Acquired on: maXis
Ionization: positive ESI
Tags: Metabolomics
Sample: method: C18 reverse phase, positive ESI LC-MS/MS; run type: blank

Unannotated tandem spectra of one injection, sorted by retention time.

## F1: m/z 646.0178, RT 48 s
<pre>
[313.2039,7]
[348.3235,8]
[350.0955,9]
[359.8711,8]
[372.8613,7]
[397.7107,8]
[399.8823,8]
[403.4202,7]
[411.8408,8]
[442.3782,8]
[462.8341,9]
[468.7679,9]
[497.2865,7]
[498.2712,7]
[504.7934,9]
[541.7729,8]
[567.4172,7]
[570.7559,8]
[602.8395,7]
[622.0228,9]
[644.0062,100]
[646.0126,7]
</pre>

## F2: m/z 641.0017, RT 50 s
<pre>
[52.9810,51]
[139.0282,27]
[218.9254,26]
[338.2024,26]
[382.8542,25]
[392.9793,28]
[411.9135,29]
[428.8549,36]
[445.0248,25]
[458.8947,25]
[460.8192,30]
[502.8033,30]
[507.8169,25]
[510.8367,30]
[519.8218,32]
[522.8402,32]
[522.9448,38]
[540.7324,28]
[545.8247,30]
[582.0239,34]
[602.0238,100]
[603.0258,44]
</pre>

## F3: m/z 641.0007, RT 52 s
<pre>
[247.9703,37]
[303.1154,38]
[312.1599,34]
[368.8797,35]
[371.8639,38]
[399.3815,33]
[409.4197,37]
[446.8551,33]
[455.0152,35]
[493.8303,40]
[499.9322,34]
[508.2609,36]
[511.9876,47]
[512.3610,31]
[513.4055,50]
[538.5895,31]
[562.0407,34]
[562.8096,31]
[582.0176,50]
[602.0256,100]
[603.0301,32]
[635.7001,33]
</pre>

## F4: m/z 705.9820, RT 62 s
<pre>
[84.9096,10]
[295.3539,7]
[297.1675,7]
[316.8559,8]
[395.8574,8]
[399.4689,7]
[434.8259,7]
[440.8283,8]
[459.9048,7]
[469.3663,7]
[477.7980,7]
[582.0097,7]
[584.9341,7]
[602.0145,14]
[622.0233,8]
[623.0378,7]
[644.0075,100]
[644.7238,7]
[645.0103,15]
[645.1328,7]
[669.9830,10]
[705.9763,15]
</pre>

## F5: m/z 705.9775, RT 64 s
<pre>
[195.1005,9]
[365.0675,9]
[431.3630,11]
[442.7880,11]
[485.8138,10]
[505.4635,10]
[519.7128,9]
[557.7650,10]
[561.9934,9]
[571.2735,10]
[573.9708,9]
[578.4756,11]
[582.0270,13]
[602.0238,14]
[602.1108,10]
[619.8409,12]
[644.0099,100]
[645.0161,35]
[657.9962,10]
[659.0471,9]
[686.0659,9]
[705.9841,23]
</pre>

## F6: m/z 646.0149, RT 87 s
<pre>
[212.9312,8]
[308.9125,8]
[338.8901,11]
[375.3568,8]
[390.3513,8]
[396.8510,10]
[400.8052,8]
[418.8540,8]
[463.8270,11]
[465.0352,8]
[470.2929,8]
[473.7958,9]
[489.2994,9]
[489.4885,12]
[501.8633,7]
[512.1677,8]
[512.7572,18]
[521.7953,8]
[533.7516,10]
[586.7724,8]
[644.0096,100]
[644.0952,9]
</pre>

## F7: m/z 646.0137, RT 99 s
<pre>
[270.9991,9]
[324.2163,7]
[363.3529,7]
[387.8417,8]
[399.8546,7]
[423.3373,10]
[446.8469,7]
[447.8831,9]
[451.8447,11]
[462.1674,8]
[468.8456,9]
[475.7365,7]
[476.4869,9]
[481.8001,7]
[490.8090,7]
[534.7856,7]
[544.7803,7]
[571.1361,7]
[573.0809,9]
[622.0260,7]
[639.1392,8]
[644.0085,100]
</pre>

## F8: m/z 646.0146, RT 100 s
<pre>
[95.0120,7]
[380.9546,11]
[385.2074,7]
[413.2906,7]
[420.8516,7]
[428.7990,8]
[439.1022,12]
[443.9352,7]
[447.9318,8]
[449.4266,8]
[475.9880,8]
[498.7727,9]
[509.7991,7]
[511.2683,7]
[524.7878,7]
[547.9727,7]
[548.3405,8]
[571.0696,7]
[574.7859,7]
[643.8361,7]
[643.8896,7]
[644.0102,100]
</pre>

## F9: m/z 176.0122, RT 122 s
<pre>
[47.0727,35]
[81.0599,40]
[84.9610,33]
[97.0419,34]
[103.0562,32]
[106.9932,35]
[108.0020,47]
[109.0354,40]
[120.9501,54]
[122.9478,41]
[134.9819,44]
[138.9514,84]
[139.9557,36]
[140.9583,72]
[150.9563,42]
[156.9638,100]
[157.9570,34]
[158.9689,42]
[159.9678,32]
[160.9751,43]
[165.0641,36]
[172.9684,51]
</pre>

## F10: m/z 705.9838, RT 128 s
<pre>
[177.0536,11]
[232.0712,11]
[366.9162,12]
[393.9772,10]
[409.8585,11]
[455.9785,10]
[460.3230,9]
[498.8752,10]
[504.8250,10]
[522.7492,11]
[542.2453,12]
[544.7526,13]
[557.7936,11]
[563.8573,11]
[590.7135,11]
[602.0227,51]
[637.9826,9]
[644.0098,100]
[645.0098,32]
[648.5004,10]
[685.9597,12]
[705.9835,12]
</pre>

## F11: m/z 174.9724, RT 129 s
<pre>
[84.9610,11]
[90.9048,7]
[106.9900,6]
[116.9316,12]
[116.9751,7]
[120.9392,5]
[120.9555,6]
[122.9434,6]
[131.0841,6]
[133.9781,11]
[134.9380,7]
[138.9514,40]
[139.9628,8]
[141.1884,5]
[142.0543,8]
[150.0100,7]
[156.9640,20]
[158.9682,7]
[168.9613,8]
[170.9620,9]
[172.9655,8]
[174.9718,100]
</pre>

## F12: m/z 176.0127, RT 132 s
<pre>
[84.9609,21]
[94.8977,23]
[104.0494,37]
[104.9456,17]
[106.9893,29]
[116.9306,32]
[116.9756,36]
[119.8963,18]
[120.9500,37]
[122.9542,19]
[133.9780,21]
[134.9457,26]
[134.9958,23]
[138.9542,36]
[140.9493,20]
[142.9821,17]
[144.0514,18]
[156.9628,100]
[158.9715,46]
[163.9601,22]
[170.9594,25]
[172.9669,26]
</pre>

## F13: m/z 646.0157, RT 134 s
<pre>
[142.0542,19]
[172.0138,14]
[221.0188,15]
[339.9522,12]
[403.7437,13]
[426.8334,17]
[428.3791,12]
[447.8138,14]
[460.8138,14]
[461.8254,12]
[472.8442,13]
[488.8158,12]
[509.0635,12]
[517.6982,15]
[525.7946,12]
[532.8310,14]
[533.7654,17]
[538.8253,13]
[544.8730,16]
[573.3568,14]
[644.0101,100]
[646.0143,16]
</pre>

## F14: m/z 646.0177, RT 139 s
<pre>
[96.9204,11]
[177.0827,11]
[293.1988,14]
[360.8449,10]
[403.8357,15]
[419.8270,12]
[442.4871,10]
[465.2496,10]
[483.4640,10]
[492.7399,12]
[496.9454,16]
[517.6531,11]
[519.7947,11]
[527.7109,10]
[534.2940,19]
[538.7788,11]
[554.2310,11]
[570.3999,12]
[584.7250,11]
[617.2654,12]
[622.1400,12]
[644.0095,100]
</pre>

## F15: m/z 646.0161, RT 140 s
<pre>
[109.1017,11]
[180.9420,9]
[232.0832,9]
[370.8832,11]
[380.7993,9]
[398.7700,12]
[430.5214,11]
[432.5201,9]
[453.8499,9]
[457.3378,9]
[459.8155,10]
[501.8677,11]
[507.7860,9]
[507.8712,11]
[525.4664,9]
[526.3007,10]
[535.4247,9]
[576.7702,11]
[585.1122,10]
[592.3234,9]
[644.0098,100]
[646.0248,11]
</pre>

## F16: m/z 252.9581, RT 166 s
<pre>
[89.0887,9]
[93.0841,9]
[136.9871,10]
[138.9696,10]
[140.9168,9]
[156.9743,10]
[157.9726,9]
[171.9773,10]
[173.9329,11]
[178.9473,18]
[180.9167,14]
[186.8981,10]
[198.9288,44]
[199.9250,24]
[200.9229,12]
[212.9400,10]
[216.9405,56]
[233.9146,11]
[234.9503,100]
[235.9505,11]
[236.9494,12]
[238.9075,11]
</pre>

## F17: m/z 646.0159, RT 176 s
<pre>
[189.0259,8]
[225.1818,13]
[345.1400,8]
[426.8992,8]
[428.8936,8]
[429.8658,9]
[439.2355,8]
[450.7762,7]
[463.8142,10]
[472.3170,8]
[472.9095,8]
[474.2503,8]
[494.9045,11]
[504.7623,8]
[510.9357,9]
[514.7759,7]
[520.2979,8]
[523.7635,10]
[578.3994,10]
[581.8421,7]
[617.5667,9]
[644.0074,100]
</pre>

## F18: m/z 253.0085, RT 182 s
<pre>
[84.9598,19]
[95.0469,15]
[133.9768,16]
[134.9450,12]
[148.9454,11]
[151.9814,11]
[156.9548,12]
[158.9235,11]
[159.1215,11]
[188.9666,28]
[194.9054,11]
[198.9296,44]
[201.9461,14]
[213.9420,11]
[216.9378,67]
[217.2023,13]
[218.9431,14]
[232.9351,12]
[234.9512,100]
[239.9339,13]
[249.9183,11]
[249.9874,16]
</pre>

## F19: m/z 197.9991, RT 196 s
<pre>
[84.9884,12]
[95.0489,16]
[119.0208,13]
[120.9526,34]
[122.9477,25]
[125.0730,13]
[134.9436,18]
[138.9562,14]
[140.9334,15]
[140.9585,34]
[147.9452,16]
[156.9642,96]
[158.9695,29]
[168.8399,12]
[170.9570,14]
[173.9120,15]
[174.9747,100]
[175.9879,23]
[176.9798,24]
[177.9787,13]
[192.9809,26]
[194.9120,13]
</pre>

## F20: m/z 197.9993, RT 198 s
<pre>
[68.0248,12]
[84.9609,10]
[100.0731,15]
[102.9734,15]
[116.9299,21]
[117.9345,11]
[120.9558,26]
[122.9493,13]
[123.0867,13]
[134.9405,11]
[138.9531,39]
[140.9584,27]
[150.9539,18]
[152.9518,26]
[156.9673,30]
[158.9698,25]
[168.9236,10]
[170.9588,32]
[172.9485,10]
[174.9734,100]
[176.9772,37]
[192.9866,20]
</pre>

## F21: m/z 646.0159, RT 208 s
<pre>
[81.9285,12]
[219.2665,11]
[359.8636,10]
[378.8466,10]
[395.4779,12]
[397.8575,9]
[420.0143,11]
[443.8136,13]
[447.8559,8]
[448.8409,10]
[452.4237,9]
[470.1636,11]
[484.2029,10]
[486.8136,10]
[503.2448,10]
[518.8658,10]
[520.7831,9]
[549.4301,9]
[585.7567,10]
[588.3192,12]
[610.3208,9]
[644.0099,100]
</pre>

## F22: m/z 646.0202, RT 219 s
<pre>
[111.0749,11]
[262.1255,12]
[265.3281,15]
[297.1881,13]
[340.6563,13]
[367.3655,11]
[389.1660,12]
[417.9390,11]
[424.2990,10]
[448.4830,11]
[472.4467,14]
[480.8274,12]
[486.7478,11]
[488.8202,16]
[501.7920,12]
[510.3112,11]
[518.1326,14]
[524.8654,11]
[530.8043,11]
[602.0589,12]
[622.0230,16]
[644.0121,100]
</pre>

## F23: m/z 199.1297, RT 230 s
<pre>
[115.0550,12]
[116.9328,18]
[119.0793,12]
[120.9541,11]
[122.9451,13]
[138.9559,27]
[139.9434,12]
[140.9596,62]
[141.9608,22]
[149.0571,12]
[150.8634,12]
[152.9501,11]
[156.9636,58]
[157.9584,27]
[158.9699,26]
[174.9722,100]
[175.9743,25]
[176.9787,35]
[181.9811,11]
[192.9824,14]
[194.9917,20]
[195.9844,11]
</pre>

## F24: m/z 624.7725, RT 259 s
<pre>
[393.9702,4]
[415.9700,3]
[455.9858,3]
[475.9920,3]
[477.9886,7]
[540.0034,16]
[541.0078,4]
[558.0150,6]
[622.0282,100]
[623.0303,23]
</pre>

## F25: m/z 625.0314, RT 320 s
<pre>
[289.9397,3]
[393.9674,5]
[455.9824,4]
[475.9919,5]
[477.9875,7]
[540.0048,13]
[541.0104,6]
[558.0173,5]
[622.0286,100]
[623.0322,33]
</pre>

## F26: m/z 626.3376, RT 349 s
<pre>
[207.9709,9]
[208.9641,7]
[228.9683,7]
[305.0741,10]
[331.9533,11]
[353.0216,7]
[393.9652,13]
[415.9636,9]
[416.9665,7]
[417.9675,7]
[458.8143,8]
[469.1340,7]
[473.7871,9]
[476.9858,8]
[477.9987,12]
[540.0043,8]
[541.0066,15]
[541.9905,9]
[559.0200,16]
[581.7510,7]
[623.0302,100]
[624.0328,43]
</pre>

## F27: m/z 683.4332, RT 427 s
<pre>
[139.0682,3]
[164.0010,3]
[185.0756,3]
[291.2416,3]
[298.8873,3]
[346.2456,3]
[375.2494,6]
[411.3584,3]
[416.8348,3]
[440.3324,3]
[447.8059,3]
[459.0276,4]
[469.8193,3]
[473.7660,3]
[475.4420,3]
[480.3050,3]
[549.2816,3]
[557.7518,3]
[576.7154,3]
[614.2272,3]
[647.1348,3]
[683.4335,100]
</pre>

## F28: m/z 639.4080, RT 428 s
<pre>
[212.9112,3]
[215.0971,5]
[226.9516,4]
[249.0393,3]
[311.8409,4]
[357.2333,7]
[357.2876,3]
[361.2646,4]
[375.2383,7]
[419.8315,3]
[426.8372,4]
[428.8694,4]
[433.8405,3]
[441.8647,3]
[466.3056,4]
[484.7899,4]
[485.3022,4]
[494.8136,4]
[495.7856,4]
[519.9086,4]
[528.6253,4]
[639.4073,100]
</pre>

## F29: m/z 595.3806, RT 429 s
<pre>
[85.9478,3]
[136.0582,3]
[142.0613,3]
[228.1511,3]
[242.9159,3]
[313.2068,3]
[314.2200,3]
[317.1112,4]
[328.9733,4]
[339.2200,3]
[345.2314,3]
[355.1918,3]
[359.8641,4]
[406.7657,4]
[418.1428,4]
[423.2478,3]
[475.7630,3]
[511.7455,3]
[523.2502,3]
[526.6024,3]
[551.8146,3]
[595.3815,100]
</pre>

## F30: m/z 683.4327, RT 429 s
<pre>
[90.9770,7]
[202.1073,6]
[290.9025,6]
[323.2545,7]
[337.2138,6]
[345.2361,10]
[369.9960,6]
[375.0955,6]
[385.1766,12]
[399.3623,6]
[426.9860,7]
[458.2742,7]
[473.9781,6]
[505.5269,7]
[515.2367,6]
[539.1302,7]
[540.8256,6]
[586.7154,7]
[625.2834,7]
[644.0840,6]
[674.9486,6]
[683.4332,100]
</pre>

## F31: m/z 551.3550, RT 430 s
<pre>
[142.9918,6]
[170.9570,5]
[172.0270,5]
[204.8722,6]
[258.1180,5]
[277.2114,5]
[284.8783,5]
[291.9138,6]
[301.1407,9]
[306.3501,6]
[315.2271,5]
[339.2247,12]
[351.2090,7]
[365.8320,6]
[367.8615,6]
[379.7802,5]
[388.8546,7]
[397.1881,6]
[466.2507,5]
[505.2319,7]
[549.4774,5]
[551.3537,100]
</pre>

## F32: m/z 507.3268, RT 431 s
<pre>
[113.0553,6]
[136.0651,6]
[155.0677,6]
[188.0652,6]
[221.1609,5]
[245.9275,7]
[247.9675,5]
[259.1219,6]
[283.9094,5]
[331.3971,5]
[356.7820,5]
[357.2344,6]
[382.3725,6]
[392.8576,5]
[420.1329,5]
[420.3370,5]
[421.2169,5]
[422.2177,11]
[434.7892,5]
[460.1315,5]
[466.0007,5]
[507.3286,100]
</pre>

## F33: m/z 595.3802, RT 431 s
<pre>
[111.0478,8]
[132.9847,7]
[150.1368,8]
[225.1343,7]
[293.2025,8]
[293.2399,7]
[301.1414,9]
[315.2260,13]
[317.1041,7]
[321.2079,8]
[322.2794,7]
[339.2212,10]
[382.8703,7]
[423.0146,7]
[445.1469,8]
[448.5214,8]
[460.3703,7]
[481.9751,8]
[486.8273,7]
[547.6847,8]
[577.2435,8]
[595.3789,100]
</pre>

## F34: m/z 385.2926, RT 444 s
<pre>
[86.0160,21]
[115.0552,21]
[146.9965,15]
[164.9850,16]
[169.1010,17]
[175.0596,23]
[195.0675,17]
[243.1669,17]
[249.1804,15]
[253.1912,16]
[278.2565,16]
[298.1865,16]
[311.3039,16]
[324.3232,24]
[325.8975,20]
[327.1943,15]
[327.2303,31]
[337.1921,20]
[341.1301,15]
[351.3319,19]
[357.2190,19]
[385.2896,100]
</pre>

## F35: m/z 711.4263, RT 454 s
<pre>
[159.0966,8]
[243.0832,7]
[283.1261,9]
[306.2979,8]
[319.1855,8]
[325.0045,8]
[359.2081,8]
[392.8665,8]
[421.7644,8]
[431.1825,10]
[460.8036,8]
[484.9736,7]
[491.2455,8]
[504.8074,8]
[561.7166,8]
[573.4288,8]
[579.2513,9]
[592.5949,8]
[626.3276,9]
[631.7173,8]
[696.1810,8]
[711.4275,100]
</pre>

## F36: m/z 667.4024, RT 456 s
<pre>
[158.9587,10]
[184.0520,9]
[211.9984,9]
[300.8958,11]
[301.1565,9]
[330.8848,9]
[335.2115,11]
[349.2372,9]
[358.2404,9]
[363.1259,10]
[429.2811,8]
[464.8299,12]
[485.8189,8]
[512.6946,11]
[517.7847,10]
[564.2780,9]
[576.0883,10]
[596.9486,9]
[622.0414,8]
[622.4083,8]
[626.7207,9]
[667.4011,100]
</pre>

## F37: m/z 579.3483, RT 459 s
<pre>
[200.1001,7]
[227.0923,6]
[240.9246,8]
[301.1429,6]
[302.1405,6]
[311.2548,5]
[339.8646,8]
[345.2290,5]
[359.1855,6]
[362.0584,6]
[367.2097,6]
[378.1547,7]
[382.9558,6]
[394.3405,7]
[436.7729,6]
[444.8408,7]
[465.1685,5]
[511.2418,7]
[524.8838,5]
[527.1453,5]
[576.4090,8]
[579.3492,100]
</pre>

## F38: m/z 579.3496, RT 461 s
<pre>
[171.1130,8]
[185.0486,8]
[186.9111,8]
[215.0136,8]
[227.0857,8]
[267.1791,8]
[285.1637,8]
[301.1418,21]
[302.1422,7]
[303.1887,8]
[304.1342,9]
[314.8813,10]
[321.1954,7]
[326.9716,8]
[422.3240,8]
[432.8142,11]
[452.7796,9]
[491.2808,8]
[513.2576,9]
[576.4119,13]
[577.4116,13]
[579.3489,100]
</pre>

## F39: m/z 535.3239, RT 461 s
<pre>
[158.9637,6]
[189.1409,6]
[222.9146,7]
[229.9563,7]
[244.0668,7]
[267.0572,8]
[267.1612,6]
[270.9142,6]
[276.9154,8]
[285.1737,15]
[303.1803,14]
[311.1987,6]
[325.2161,6]
[345.1146,6]
[383.9875,6]
[390.8665,6]
[409.7140,6]
[441.1546,7]
[532.2469,6]
[532.3933,8]
[533.4039,10]
[535.3218,100]
</pre>

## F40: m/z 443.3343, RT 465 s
<pre>
[97.1027,13]
[132.9824,12]
[137.0571,10]
[151.0590,11]
[155.0654,10]
[165.0591,9]
[201.1730,12]
[262.9183,9]
[289.1353,10]
[303.1824,9]
[321.0743,9]
[324.9186,9]
[328.2345,13]
[329.4097,10]
[340.9614,11]
[341.2331,9]
[344.8783,10]
[381.2616,9]
[398.2308,9]
[398.8579,10]
[434.9344,10]
[443.3337,100]
</pre>

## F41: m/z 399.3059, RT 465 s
<pre>
[137.1316,8]
[145.1058,8]
[149.0165,9]
[149.1374,8]
[150.0321,9]
[159.0691,8]
[188.0789,8]
[190.0087,10]
[225.9315,9]
[227.0235,10]
[232.1229,9]
[232.9384,8]
[237.7692,10]
[250.2801,8]
[273.1012,8]
[278.2006,8]
[285.1726,10]
[290.8924,10]
[303.1795,13]
[307.9982,10]
[313.2080,8]
[399.3059,100]
</pre>

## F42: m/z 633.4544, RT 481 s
<pre>
[104.9029,15]
[158.9637,28]
[163.1160,12]
[206.9661,10]
[226.9533,17]
[231.0609,12]
[255.1308,12]
[256.1384,10]
[264.8946,11]
[290.9363,12]
[301.2151,10]
[313.2008,13]
[333.1038,13]
[333.2453,10]
[335.8596,10]
[365.1326,10]
[416.1166,11]
[449.2204,11]
[459.8116,11]
[512.1231,10]
[585.8727,10]
[633.4543,100]
</pre>

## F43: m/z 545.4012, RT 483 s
<pre>
[80.9490,11]
[105.0659,8]
[127.0730,6]
[168.9847,6]
[175.0385,7]
[192.0390,7]
[229.1099,7]
[252.9698,7]
[259.2434,6]
[273.1635,7]
[275.1549,6]
[302.1301,6]
[312.8777,6]
[319.0363,9]
[343.2162,8]
[366.2274,7]
[373.2181,7]
[440.0570,6]
[485.1662,7]
[541.6347,6]
[543.3303,8]
[545.4013,100]
</pre>

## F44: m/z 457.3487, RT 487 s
<pre>
[157.0770,7]
[196.2410,7]
[203.1005,6]
[251.0385,6]
[256.9600,7]
[263.9120,6]
[267.9220,7]
[287.2791,6]
[294.9377,6]
[321.2453,6]
[321.2952,7]
[324.9688,6]
[340.2679,7]
[344.8450,6]
[349.2596,8]
[352.8465,6]
[354.1547,6]
[374.9414,7]
[392.0897,7]
[415.2777,7]
[438.2283,6]
[457.3465,100]
</pre>

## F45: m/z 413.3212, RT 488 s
<pre>
[86.9496,10]
[107.0702,12]
[135.0767,13]
[185.1567,10]
[199.1535,13]
[207.9167,10]
[214.0963,10]
[217.0618,10]
[224.7496,11]
[255.0514,10]
[269.9171,11]
[276.8856,10]
[309.0630,11]
[313.1973,9]
[328.2452,11]
[338.8757,9]
[339.2345,12]
[340.8915,14]
[344.1586,9]
[357.1933,11]
[373.0076,9]
[413.3210,100]
</pre>

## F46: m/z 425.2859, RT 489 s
<pre>
[51.9301,8]
[97.1105,9]
[107.0497,7]
[121.0682,8]
[158.9612,9]
[166.9878,9]
[195.0980,8]
[196.9852,8]
[233.0775,7]
[239.0890,9]
[240.9152,16]
[251.2086,9]
[269.0653,8]
[292.0972,7]
[324.3195,8]
[337.1981,8]
[342.8347,9]
[343.8393,7]
[354.1845,8]
[360.2375,7]
[417.7972,7]
[425.2886,100]
</pre>

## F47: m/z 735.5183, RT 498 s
<pre>
[179.0645,10]
[226.9515,9]
[243.0212,9]
[289.9132,9]
[300.8943,9]
[323.9983,9]
[332.9224,12]
[352.9547,12]
[371.1938,11]
[471.8640,10]
[472.8794,14]
[495.5598,9]
[510.7655,10]
[534.7938,9]
[545.1335,10]
[597.1089,9]
[597.3082,9]
[597.4053,10]
[692.4500,12]
[720.4103,11]
[721.1575,10]
[735.5184,100]
</pre>

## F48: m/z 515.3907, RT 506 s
<pre>
[175.0333,9]
[192.0610,8]
[209.0821,11]
[222.9234,8]
[245.1860,8]
[250.1290,8]
[257.2412,8]
[278.2335,8]
[281.8864,8]
[283.2632,8]
[310.8375,8]
[352.0999,8]
[355.2601,10]
[359.2457,9]
[378.8315,11]
[401.2832,8]
[412.2528,9]
[442.2951,13]
[454.1340,8]
[467.3749,9]
[512.5100,11]
[515.3904,100]
</pre>

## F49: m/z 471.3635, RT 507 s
<pre>
[96.0905,6]
[132.9984,7]
[136.0557,8]
[137.0104,7]
[143.0821,6]
[152.1530,7]
[175.0332,6]
[201.9377,9]
[210.9171,8]
[228.7368,6]
[230.2456,7]
[284.1103,8]
[292.1412,7]
[305.1090,6]
[313.2112,8]
[331.1834,6]
[347.2560,6]
[427.2787,9]
[430.2824,7]
[447.2800,6]
[457.9037,6]
[471.3635,100]
</pre>

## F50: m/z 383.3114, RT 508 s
<pre>
[85.1131,12]
[93.0737,16]
[95.0915,16]
[109.0997,11]
[111.0854,13]
[135.1169,11]
[139.0705,13]
[214.2509,20]
[215.2544,11]
[217.0763,12]
[226.1704,13]
[243.9827,11]
[246.1112,11]
[250.1635,12]
[301.1359,11]
[309.9408,11]
[315.1885,14]
[317.1959,11]
[331.2134,12]
[381.2426,12]
[381.2798,12]
[383.3097,100]
</pre>

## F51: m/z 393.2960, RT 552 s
<pre>
[81.0331,6]
[81.0725,7]
[121.0508,5]
[149.0227,100]
[150.0240,15]
[167.0339,6]
[168.0350,6]
[177.8325,4]
[206.1217,5]
[215.0631,5]
[231.0761,4]
[239.0460,4]
[257.0715,5]
[261.1772,5]
[279.1695,5]
[280.1902,5]
[281.1718,6]
[308.0923,5]
[339.1137,5]
[349.2327,5]
[379.1787,5]
[393.2935,17]
</pre>

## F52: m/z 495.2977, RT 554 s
<pre>
[82.9447,14]
[123.0471,9]
[132.9847,10]
[158.1501,9]
[158.9605,33]
[173.0219,10]
[184.8832,14]
[201.1306,13]
[210.9981,9]
[213.0881,9]
[222.9027,9]
[226.9455,11]
[252.1800,11]
[311.0760,9]
[327.2268,12]
[378.2089,9]
[418.8015,10]
[440.7997,10]
[466.3226,9]
[470.6772,10]
[493.3142,10]
[495.2965,100]
</pre>

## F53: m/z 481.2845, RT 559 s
<pre>
[90.9732,8]
[135.0399,8]
[161.0964,9]
[184.8909,17]
[200.1987,8]
[217.0796,10]
[218.9317,9]
[263.2505,9]
[270.2800,9]
[281.0695,8]
[287.0232,9]
[300.1931,10]
[303.1852,8]
[344.2176,8]
[370.0956,8]
[378.1357,8]
[381.3356,8]
[381.3899,9]
[384.3852,10]
[387.2005,8]
[413.1700,13]
[481.2852,100]
</pre>

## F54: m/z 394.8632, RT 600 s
<pre>
[75.9907,39]
[90.9778,100]
[110.0592,37]
[134.0969,100]
[135.0421,37]
[149.0184,35]
[158.9622,68]
[161.0560,39]
[164.0849,71]
[165.1204,39]
[184.8879,61]
[188.0898,39]
[190.9036,62]
[206.1131,68]
[226.9456,36]
[230.1131,36]
[238.1280,37]
[252.1770,52]
[271.1270,40]
[309.0178,48]
[357.1766,36]
[393.2187,45]
</pre>

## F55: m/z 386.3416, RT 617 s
<pre>
[82.9447,13]
[86.1230,12]
[121.1010,12]
[123.1220,18]
[133.0993,11]
[148.9808,11]
[184.8874,12]
[191.0210,10]
[191.1035,10]
[213.0159,15]
[219.0256,10]
[250.0189,12]
[259.1666,10]
[270.1490,11]
[285.1232,10]
[299.1519,10]
[341.1778,11]
[344.1512,12]
[357.2853,10]
[370.3163,19]
[378.2475,10]
[386.3405,100]
</pre>

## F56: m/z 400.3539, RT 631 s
<pre>
[51.0073,8]
[105.0679,8]
[109.0997,7]
[135.0027,7]
[137.0989,7]
[149.0959,9]
[161.1264,7]
[162.9941,7]
[172.1378,26]
[217.0383,7]
[235.0150,8]
[258.1913,9]
[291.1770,7]
[296.1302,8]
[305.1159,7]
[309.1678,8]
[343.2272,8]
[355.1875,12]
[356.1400,8]
[371.3276,7]
[384.3209,7]
[400.3547,100]
</pre>

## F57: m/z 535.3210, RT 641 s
<pre>
[143.0063,17]
[158.9625,12]
[162.9943,23]
[175.0310,25]
[177.0461,12]
[184.8857,14]
[196.9716,12]
[205.0149,16]
[214.0211,13]
[214.0880,13]
[224.0949,11]
[249.0303,13]
[275.1225,13]
[329.2083,14]
[330.1467,11]
[343.1165,14]
[379.8196,12]
[385.1266,13]
[400.2613,12]
[464.1495,11]
[491.3214,14]
[535.3214,100]
</pre>

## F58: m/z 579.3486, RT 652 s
<pre>
[162.9985,8]
[175.0346,11]
[186.2053,8]
[217.0152,8]
[221.0074,12]
[229.0529,9]
[271.0879,8]
[273.1835,9]
[280.9596,10]
[281.0396,9]
[299.1874,10]
[300.1984,9]
[327.2283,21]
[343.2105,11]
[373.2350,11]
[374.2365,11]
[399.1718,8]
[407.2152,8]
[493.2285,8]
[576.4115,8]
[577.5068,8]
[579.3498,100]
</pre>

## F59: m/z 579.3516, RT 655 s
<pre>
[90.9753,8]
[133.0630,9]
[158.9692,8]
[173.1322,8]
[175.0402,8]
[177.0120,8]
[204.9326,8]
[221.0049,12]
[224.0803,11]
[229.0053,9]
[241.0056,9]
[255.0459,10]
[271.1573,8]
[275.0833,8]
[287.1553,8]
[325.0342,8]
[327.2245,13]
[343.2274,8]
[373.0203,8]
[373.2303,13]
[513.1691,9]
[579.3519,100]
</pre>

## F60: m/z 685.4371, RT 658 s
<pre>
[132.9872,10]
[156.0152,12]
[178.9850,10]
[243.9895,11]
[279.0039,9]
[281.0498,13]
[284.9627,11]
[300.1918,10]
[306.0410,9]
[343.2180,17]
[344.2220,9]
[345.1189,12]
[402.9424,12]
[481.0642,9]
[487.6620,12]
[512.8262,12]
[521.7696,11]
[583.9124,9]
[605.0692,14]
[630.4051,10]
[683.4211,10]
[685.4318,100]
</pre>
